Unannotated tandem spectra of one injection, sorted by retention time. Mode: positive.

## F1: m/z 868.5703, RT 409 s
masses: [133.086,255.232,256.235,257.239,639.358,864.618,865.619,868.570]
heights: [17,98,83,33,17,66,20,1000]

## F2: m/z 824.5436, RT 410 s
masses: [255.232,256.235,257.239,595.331,820.588,821.590,824.544]
heights: [75,54,32,20,42,19,1000]

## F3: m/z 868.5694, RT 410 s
masses: [255.232,256.235,257.238,639.359,864.611,865.620,868.570]
heights: [83,76,36,21,46,30,1000]

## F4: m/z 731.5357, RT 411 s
masses: [89.059,133.086,177.112,255.232,256.235,713.503,731.536]
heights: [53,56,22,1000,178,54,155]

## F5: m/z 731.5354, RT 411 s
masses: [89.059,133.085,177.112,255.232,256.235,257.238,713.505,731.535]
heights: [50,52,21,1000,176,22,58,172]

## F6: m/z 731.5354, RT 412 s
masses: [89.059,133.085,177.112,255.232,256.235,257.238,713.505,714.510,731.535]
heights: [48,62,22,1000,174,21,104,39,308]

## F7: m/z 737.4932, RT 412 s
masses: [735.488,737.493]
heights: [1000,100]

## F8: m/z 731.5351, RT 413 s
masses: [89.059,133.086,177.112,255.232,256.236,713.504,714.511,731.535]
heights: [57,61,22,1000,179,68,25,181]

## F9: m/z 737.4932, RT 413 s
masses: [735.488,737.494]
heights: [1000,105]

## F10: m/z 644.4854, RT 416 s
masses: [89.059,133.086,255.232,256.235,625.452,626.454,642.479,644.486]
heights: [43,52,1000,183,114,41,389,32]

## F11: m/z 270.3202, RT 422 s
masses: [85.966,89.060,197.081,197.099,229.218]
heights: [941,1000,559,853,1000]

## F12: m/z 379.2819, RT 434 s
masses: [118.086,145.064,181.117,227.202,228.207,258.085,265.158,293.800,308.237,336.236,361.227,365.161,376.667,377.275]
heights: [515,348,364,409,348,439,454,303,242,439,258,606,318,1000]

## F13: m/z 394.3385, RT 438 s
masses: [81.068,86.095,87.098,95.085,97.062,115.078,132.101,140.971,141.089,142.087,149.136,163.143,177.166,255.231,263.232,266.217,302.098,318.154,318.197,341.141,348.315,376.274,377.321,379.326,392.215,392.334]
heights: [64,655,56,33,41,48,1000,64,76,50,52,54,45,48,161,52,50,62,58,50,72,43,54,45,35,95]

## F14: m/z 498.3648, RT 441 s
masses: [81.069,83.085,85.100,89.059,95.086,97.104,133.085,232.130,239.238,254.143,283.263,284.266,285.276,373.213,479.388,480.409,492.330,495.337]
heights: [23,25,20,110,49,31,82,22,51,24,1000,106,26,24,29,25,32,26]

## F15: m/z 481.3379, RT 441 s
masses: [87.043,89.059,90.064,102.069,123.112,133.085,155.100,175.098,177.113,221.144,239.237,265.169,283.263,284.267,285.271,479.333,479.405]
heights: [48,203,21,31,23,214,43,33,163,30,31,32,1000,177,44,85,21]

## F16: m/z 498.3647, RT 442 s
masses: [89.058,95.088,133.086,166.089,177.113,210.118,232.128,239.233,283.263,284.267,285.271,479.396,492.332,492.828,495.327]
heights: [95,20,76,37,40,21,24,54,1000,143,28,22,78,39,25]

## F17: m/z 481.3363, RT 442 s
masses: [87.043,89.059,124.082,133.085,166.091,177.112,199.124,221.138,227.200,239.231,283.264,284.265,479.334]
heights: [23,184,20,147,26,92,20,24,32,20,1000,226,22]

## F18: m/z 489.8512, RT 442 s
masses: [89.058,133.084,147.067,153.105,171.138,177.110,200.130,215.128,221.136,237.778,239.242,242.746,255.230,283.200,283.263,284.267,285.268,377.213,484.839,487.330,488.301]
heights: [98,115,28,24,68,34,28,20,43,23,48,20,25,28,1000,175,46,30,21,43,120]

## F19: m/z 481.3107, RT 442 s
masses: [87.042,89.059,95.086,133.085,177.112,221.140,239.239,283.263,284.267,285.273,470.314,478.798,479.329,481.306]
heights: [24,131,21,153,95,36,39,1000,169,28,20,21,22,817]

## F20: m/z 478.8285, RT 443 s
masses: [89.058,95.084,133.086,155.098,177.113,188.105,239.234,283.264,284.268]
heights: [129,43,162,26,48,39,80,1000,179]

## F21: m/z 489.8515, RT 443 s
masses: [81.069,85.102,89.061,95.085,133.086,166.088,177.112,239.240,283.263,284.266,285.267,307.221,487.339,488.262,488.299]
heights: [25,23,122,36,72,25,88,53,1000,206,32,23,35,29,84]

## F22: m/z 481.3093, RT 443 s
masses: [89.059,95.082,133.085,175.095,177.112,210.113,221.140,239.237,240.242,283.263,284.269,470.320,478.835,479.334,481.308]
heights: [120,14,84,14,60,20,32,61,16,693,157,25,18,20,1000]

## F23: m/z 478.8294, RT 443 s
masses: [81.070,83.085,85.100,89.059,95.087,102.069,109.103,133.085,177.111,210.113,232.130,239.235,283.263,284.266,351.203,470.316]
heights: [24,23,40,95,33,22,23,102,73,22,24,64,1000,115,28,37]

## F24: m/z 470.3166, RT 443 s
masses: [81.070,83.085,89.059,95.084,97.098,109.102,123.118,133.084,137.137,147.121,167.099,177.111,178.112,188.102,210.119,221.141,222.143,239.237,283.263,284.186,284.232,284.267,285.273,353.220,377.217,421.247,470.320]
heights: [47,35,154,52,22,36,26,119,31,25,21,26,22,65,52,28,25,69,1000,21,22,211,23,25,21,26,133]

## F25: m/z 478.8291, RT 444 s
masses: [81.068,89.059,133.085,166.091,177.110,188.103,210.121,239.239,240.242,254.146,283.263,284.265,470.314,470.822]
heights: [24,114,68,26,66,20,22,37,21,22,1000,176,40,22]

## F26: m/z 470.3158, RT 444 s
masses: [89.060,95.083,98.104,107.064,109.097,111.116,133.085,141.862,144.082,166.089,177.112,188.098,193.855,205.097,211.150,219.118,232.131,239.245,283.264,284.268,285.262,322.331,377.214,397.250,452.158,470.322]
heights: [90,39,28,21,41,32,72,21,22,20,37,38,25,27,23,21,21,32,1000,230,33,21,20,24,24,89]

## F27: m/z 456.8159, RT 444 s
masses: [85.102,89.059,95.083,133.086,162.102,177.111,177.174,179.177,196.099,197.151,221.143,222.166,283.264,284.268,307.267,374.659,448.311]
heights: [45,106,38,170,23,90,28,22,26,22,22,20,1000,119,26,22,22]

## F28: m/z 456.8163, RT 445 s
masses: [79.054,89.059,95.085,99.117,109.102,111.076,113.128,122.068,133.085,137.129,166.072,166.091,177.113,188.103,196.087,197.093,199.127,199.163,203.183,205.160,219.124,221.143,232.235,239.234,251.091,277.100,283.263,284.218,284.269,285.269,292.195,353.225,437.343,448.305,449.303]
heights: [24,103,25,40,34,25,27,22,180,26,22,28,80,22,42,22,48,25,33,61,31,22,22,102,23,25,1000,22,157,39,22,23,39,40,22]

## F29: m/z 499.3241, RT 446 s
masses: [89.058,110.111,124.082,140.075,143.111,171.138,177.112,207.127,210.114,214.036,224.110,227.203,232.129,239.230,254.142,255.231,256.235,257.242,283.262,284.271,285.263,367.365,371.285,377.230,381.310,434.021,437.789,439.744,443.261,485.301,490.365,492.838,496.318,497.342,497.815,499.324]
heights: [27,29,19,18,29,34,20,19,19,17,20,31,22,20,19,27,19,22,339,61,19,19,25,17,20,21,24,19,22,22,21,42,64,61,21,1000]

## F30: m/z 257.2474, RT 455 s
masses: [81.069,85.104,89.055,93.067,103.077,107.082,150.132,181.158,188.164,221.153,222.101,223.203,233.183]
heights: [625,1000,825,900,925,500,500,750,475,500,850,750,575]

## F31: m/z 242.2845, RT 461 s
masses: [85.103,152.041,183.173,207.175,208.178,210.879,239.883,242.286]
heights: [118,36,48,44,50,61,44,1000]

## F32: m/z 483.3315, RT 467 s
masses: [124.118,133.089,227.101,227.199,241.260,419.964,466.760,480.386,481.224,481.352,481.563,483.332]
heights: [21,25,21,31,24,22,24,40,26,1000,24,243]

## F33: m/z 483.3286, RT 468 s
masses: [133.074,165.112,172.117,199.767,227.194,246.262,261.095,283.268,423.183,480.553,481.219,481.350]
heights: [26,29,27,22,37,21,22,24,26,27,24,1000]

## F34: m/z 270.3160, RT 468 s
masses: [245.869,270.314]
heights: [98,1000]

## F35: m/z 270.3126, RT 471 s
masses: [95.088,161.842,171.088,262.066,270.314]
heights: [44,44,47,30,1000]

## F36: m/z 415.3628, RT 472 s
masses: [89.052,95.083,119.085,123.080,135.076,137.125,139.151,144.079,147.041,151.041,151.075,152.053,152.078,169.102,174.140,177.110,191.108,193.193,205.109,209.090,227.197,233.985,247.133,248.229,273.215,309.279,353.159,381.173,397.309,413.220]
heights: [85,109,66,73,76,73,78,38,55,71,1000,76,154,83,81,71,557,73,71,71,71,69,52,76,76,62,47,88,59,43]

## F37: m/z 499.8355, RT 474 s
masses: [85.101,89.058,90.063,97.100,103.036,133.064,133.101,137.099,140.959,147.069,171.135,198.119,199.172,227.203,228.204,229.204,261.135,280.168,283.264,311.296,312.298,335.295,367.218,373.278,430.668,459.264,463.262,497.345,497.463,497.550]
heights: [30,49,58,33,44,42,25,25,32,42,83,28,24,51,25,41,45,26,53,538,69,28,32,25,43,28,41,1000,28,33]

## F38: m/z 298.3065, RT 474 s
masses: [120.087,139.112,144.079,144.132,239.250,254.282,255.144,256.263,257.266,259.242,268.934,282.276,293.842,296.264,296.327,298.311]
heights: [49,53,58,43,64,38,62,726,163,32,120,47,45,39,62,1000]

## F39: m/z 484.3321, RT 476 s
masses: [81.073,89.060,95.085,97.094,133.087,166.091,171.135,177.114,188.102,199.128,227.197,267.270,268.276,311.294,312.302,313.300,481.345,482.419]
heights: [21,36,25,20,92,40,30,66,22,30,41,44,35,1000,253,27,31,36]

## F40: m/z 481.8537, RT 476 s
masses: [81.067,89.059,95.085,123.117,133.083,137.139,144.073,148.122,155.099,166.083,171.137,177.113,178.114,184.100,221.131,227.201,233.185,243.153,267.267,311.294,312.301,317.236,348.737,413.247,463.403,479.323,480.301]
heights: [30,98,22,28,79,29,22,22,32,31,56,74,20,23,60,103,23,25,42,1000,180,22,34,27,60,28,152]

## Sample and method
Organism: Homo sapiens
MS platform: maXis impact HD
Extract: 90% ethanol-water
Method: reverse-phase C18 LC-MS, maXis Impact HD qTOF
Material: stool (fecal swab)
Study: American Gut Phase 1 - Metabolomics
